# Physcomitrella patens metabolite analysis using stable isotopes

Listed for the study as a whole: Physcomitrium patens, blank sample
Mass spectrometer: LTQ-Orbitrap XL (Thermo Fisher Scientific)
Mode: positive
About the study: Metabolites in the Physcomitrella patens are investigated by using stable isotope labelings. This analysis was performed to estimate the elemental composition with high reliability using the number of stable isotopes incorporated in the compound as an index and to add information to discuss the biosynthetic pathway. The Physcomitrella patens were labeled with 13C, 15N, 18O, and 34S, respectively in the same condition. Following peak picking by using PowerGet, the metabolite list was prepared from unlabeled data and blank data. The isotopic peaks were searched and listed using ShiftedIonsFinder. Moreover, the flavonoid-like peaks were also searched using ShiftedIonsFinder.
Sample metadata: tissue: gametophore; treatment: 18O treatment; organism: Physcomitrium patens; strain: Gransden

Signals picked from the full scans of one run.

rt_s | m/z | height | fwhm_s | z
1290 | 252.087 | 1.5e5 | 11 | 1
1290 | 694.255 | 1.0e5 | 9 | 1
1290 | 249.061 | 7.2e4 | 15 | 1
1290 | 189.127 | 6.4e4 | 9 | -
1290 | 394.197 | 4.7e4 | 13 | 1
1290 | 455.191 | 4.6e4 | 9 | -
1290 | 346.201 | 4.4e4 | 8 | -
1290 | 378.202 | 3.9e4 | 11 | 1
1290 | 832.323 | 3.0e4 | 9 | 1
1290 | 494.237 | 2.5e4 | 9 | -
1290 | 677.229 | 2.5e4 | 9 | -
1290 | 360.146 | 2.3e4 | 13 | -
1290 | 360.112 | 2.1e4 | 8 | -
1290 | 583.187 | 1.8e4 | 9 | -
1290 | 346.194 | 1.8e4 | 8 | -
1292 | 573.145 | 1.6e5 | 8 | 1
1292 | 350.207 | 1.5e5 | 13 | 1
1292 | 307.081 | 1.4e5 | 10 | 1
1292 | 438.048 | 1.4e5 | 15 | 1
1292 | 211.542 | 1.4e5 | 15 | 2
1292 | 461.093 | 9.9e4 | 8 | 1
1292 | 362.076 | 9.1e4 | 8 | 2
1292 | 219.528 | 8.9e4 | 15 | 2
1292 | 365.084 | 8.7e4 | 15 | 1
1292 | 231.050 | 7.8e4 | 15 | 1
1292 | 370.062 | 7.8e4 | 8 | 2
1292 | 1044.319 | 7.3e4 | 8 | 1
1292 | 1027.293 | 6.7e4 | 8 | -
1292 | 437.040 | 6.5e4 | 10 | -
1292 | 738.109 | 6.3e4 | 10 | -
1292 | 739.117 | 6.2e4 | 10 | 1
1292 | 185.060 | 4.9e4 | 8 | -
1292 | 203.070 | 4.8e4 | 8 | -
1292 | 707.179 | 4.5e4 | 10 | 1
1292 | 413.066 | 4.0e4 | 15 | 1
1292 | 397.022 | 3.9e4 | 15 | 1
1292 | 1080.204 | 3.8e4 | 8 | 1
1292 | 189.039 | 3.7e4 | 8 | -
1292 | 555.135 | 3.6e4 | 8 | -
1292 | 709.156 | 3.6e4 | 10 | 1
1292 | 541.109 | 3.6e4 | 8 | 2
1292 | 478.067 | 3.5e4 | 10 | -
1292 | 127.039 | 3.5e4 | 15 | -
1292 | 396.014 | 3.3e4 | 15 | -
1292 | 443.082 | 3.3e4 | 8 | -
1292 | 290.087 | 3.0e4 | 10 | -
1292 | 538.140 | 2.7e4 | 8 | -
1292 | 667.187 | 2.5e4 | 8 | -
1292 | 515.124 | 2.4e4 | 8 | -
1292 | 342.999 | 2.4e4 | 13 | -
1292 | 1051.250 | 2.3e4 | 10 | 1
1292 | 354.087 | 2.0e4 | 8 | -
1292 | 442.019 | 2.0e4 | 10 | -
1292 | 404.155 | 2.0e4 | 10 | -
1292 | 199.014 | 2.0e4 | 15 | -
1292 | 387.067 | 1.9e4 | 13 | -
1292 | 161.060 | 1.7e4 | 8 | -
1294 | 367.060 | 8.3e4 | 15 | 1
1294 | 388.160 | 7.4e4 | 15 | 1
1294 | 360.137 | 5.8e4 | 20 | 1
1294 | 360.119 | 5.0e4 | 10 | -
1294 | 346.220 | 4.5e4 | 15 | 1
1294 | 346.204 | 3.9e4 | 13 | -
1294 | 381.058 | 3.9e4 | 15 | 1
1294 | 608.385 | 3.8e4 | 11 | 1
1294 | 203.553 | 3.8e4 | 15 | 2
1294 | 644.067 | 1.9e4 | 10 | -
1294 | 220.547 | 1.7e4 | 10 | -
1296 | 102.091 | 1.2e5 | 22 | -
1298 | 158.003 | 1.7e5 | 7 | -
1298 | 433.680 | 5.1e4 | 12 | 2
1298 | 738.280 | 2.5e4 | 12 | 1
1298 | 543.280 | 2.1e4 | 9 | 1
1300 | 354.164 | 1.5e5 | 9 | 1
1300 | 431.676 | 7.5e4 | 12 | 2
1300 | 432.678 | 6.5e4 | 12 | 2
1300 | 288.144 | 4.0e4 | 12 | 1
1300 | 434.682 | 3.2e4 | 12 | 2
1303 | 435.281 | 1.8e4 | 10 | -
1305 | 258.243 | 4.6e4 | 13 | -
1305 | 210.149 | 4.2e4 | 10 | -
1305 | 404.218 | 2.2e4 | 13 | -
1305 | 193.122 | 2.1e4 | 10 | -
1308 | 188.128 | 1.3e5 | 10 | 1
1308 | 233.186 | 5.8e4 | 15 | -
1308 | 378.649 | 3.9e4 | 25 | 2
1308 | 170.118 | 3.7e4 | 13 | -
1308 | 171.034 | 2.4e4 | 37 | -
1308 | 130.008 | 2.2e4 | 36 | -
1310 | 364.223 | 1.3e5 | 10 | 1
1310 | 110.020 | 6.8e4 | 52 | -
1310 | 199.029 | 5.3e4 | 299 | -
1310 | 112.018 | 1.9e4 | 13 | -
1313 | 418.244 | 2.6e4 | 13 | -
1313 | 457.207 | 2.1e4 | 12 | -
1313 | 492.244 | 1.9e4 | 12 | -
1313 | 132.004 | 1.8e4 | 37 | -
1313 | 420.248 | 1.7e4 | 15 | -
1316 | 302.269 | 8.9e4 | 20 | 1
1316 | 652.411 | 2.3e4 | 10 | -
1318 | 276.144 | 1.4e5 | 10 | 1
1318 | 623.260 | 3.9e4 | 12 | 1
1318 | 409.170 | 3.6e4 | 17 | 1
1318 | 621.256 | 3.5e4 | 12 | 1
1318 | 149.045 | 3.3e4 | 63 | -
1318 | 220.082 | 2.1e4 | 10 | -
1320 | 391.160 | 1.4e5 | 12 | 1
1320 | 373.149 | 4.4e4 | 10 | 1
1320 | 649.250 | 1.7e4 | 12 | -
1323 | 102.092 | 1.3e5 | 42 | -
1323 | 147.138 | 4.9e4 | 12 | -
1323 | 428.213 | 2.6e4 | 10 | -
1323 | 149.142 | 2.6e4 | 12 | -
1323 | 372.649 | 2.1e4 | 12 | -
1325 | 651.266 | 3.8e4 | 22 | 1
1325 | 406.316 | 2.7e4 | 12 | 1
1328 | 262.129 | 1.5e5 | 12 | 1
1328 | 206.066 | 9.5e4 | 12 | -
1328 | 492.245 | 3.5e4 | 10 | 1
1328 | 797.326 | 1.9e4 | 14 | 1
1333 | 791.383 | 6.1e4 | 9 | 1
1333 | 374.146 | 4.6e4 | 12 | 1
1333 | 462.199 | 3.2e4 | 9 | 1
1333 | 451.117 | 3.1e4 | 12 | 1
1333 | 384.188 | 2.9e4 | 9 | -
1333 | 445.172 | 2.7e4 | 9 | -
1333 | 813.366 | 2.1e4 | 9 | -
1335 | 440.251 | 1.2e5 | 12 | 1
1335 | 359.172 | 8.4e4 | 12 | 1
1335 | 231.051 | 7.8e4 | 12 | 1
1335 | 448.105 | 7.0e4 | 9 | -
1335 | 417.175 | 6.3e4 | 12 | 1
1335 | 361.176 | 5.9e4 | 12 | -
1335 | 449.113 | 5.8e4 | 14 | -
1335 | 450.109 | 4.6e4 | 9 | -
1335 | 789.379 | 4.3e4 | 9 | -
1335 | 419.179 | 3.8e4 | 12 | 1
1335 | 426.235 | 3.2e4 | 12 | -
1335 | 811.418 | 3.1e4 | 9 | -
1335 | 802.184 | 1.7e4 | 9 | 1
1340 | 494.261 | 1.9e4 | 12 | -
1342 | 182.985 | 8.0e4 | 76 | -
1342 | 635.272 | 4.1e4 | 12 | 1
1342 | 302.270 | 3.0e4 | 12 | -
1345 | 366.176 | 8.3e4 | 10 | 1
1345 | 141.959 | 3.1e4 | 44 | -
1347 | 410.202 | 7.2e4 | 13 | 1
1347 | 438.197 | 6.0e4 | 15 | 1
1350 | 436.343 | 4.2e4 | 63 | -
1350 | 167.013 | 3.2e4 | 32 | -
1350 | 492.244 | 2.3e4 | 12 | -
1352 | 475.217 | 4.2e4 | 12 | -
1352 | 183.127 | 3.4e4 | 12 | -
1352 | 249.061 | 2.1e4 | 22 | -
1355 | 181.122 | 4.4e4 | 12 | -
1355 | 445.170 | 2.2e4 | 9 | -
1357 | 173.099 | 1.7e4 | 46 | -
1359 | 158.961 | 1.3e5 | 64 | -
1359 | 102.091 | 1.1e5 | 18 | -
1359 | 360.217 | 9.5e4 | 10 | 1
1359 | 360.205 | 4.6e4 | 12 | 1
1359 | 360.251 | 2.6e4 | 12 | 1
1359 | 360.198 | 2.1e4 | 14 | 1
1359 | 360.260 | 2.0e4 | 12 | -
1359 | 290.151 | 1.8e4 | 10 | 1
1359 | 360.182 | 1.8e4 | 10 | -
1359 | 312.142 | 1.8e4 | 10 | -
1361 | 367.160 | 1.3e5 | 10 | 1
1361 | 408.213 | 8.2e4 | 12 | 1
1361 | 349.149 | 5.9e4 | 10 | 1
1361 | 404.155 | 5.6e4 | 10 | 1
1361 | 719.449 | 4.9e4 | 8 | 1
1361 | 231.050 | 4.4e4 | 20 | 1
1361 | 331.139 | 1.9e4 | 10 | -
1363 | 360.219 | 1.4e5 | 12 | 1
1363 | 392.218 | 1.1e5 | 12 | 1
1363 | 286.274 | 7.6e4 | 10 | 1
1363 | 361.240 | 3.2e4 | 12 | -
1365 | 158.003 | 1.6e5 | 47 | -
1365 | 288.290 | 1.5e5 | 13 | 1
1365 | 145.122 | 5.3e4 | 10 | -
1367 | 415.157 | 5.0e4 | 11 | 1
1367 | 375.165 | 3.9e4 | 11 | -
1367 | 635.271 | 3.0e4 | 15 | -
1367 | 547.286 | 2.3e4 | 11 | -
1367 | 447.095 | 2.0e4 | 9 | -
1372 | 412.181 | 4.0e4 | 11 | -
1374 | 492.317 | 8.0e4 | 12 | -
1374 | 167.013 | 2.9e4 | 23 | -
1376 | 376.223 | 6.8e4 | 9 | 1
1376 | 430.171 | 4.4e4 | 12 | -
1376 | 651.266 | 4.2e4 | 14 | 1
1376 | 321.217 | 3.2e4 | 12 | -
1376 | 378.227 | 2.7e4 | 9 | 1
1381 | 424.218 | 6.3e4 | 9 | 1
1381 | 415.157 | 4.9e4 | 9 | -
1381 | 145.122 | 4.8e4 | 9 | -
1381 | 375.165 | 3.7e4 | 12 | 1
1381 | 447.095 | 2.0e4 | 12 | -
1381 | 357.154 | 1.8e4 | 9 | -
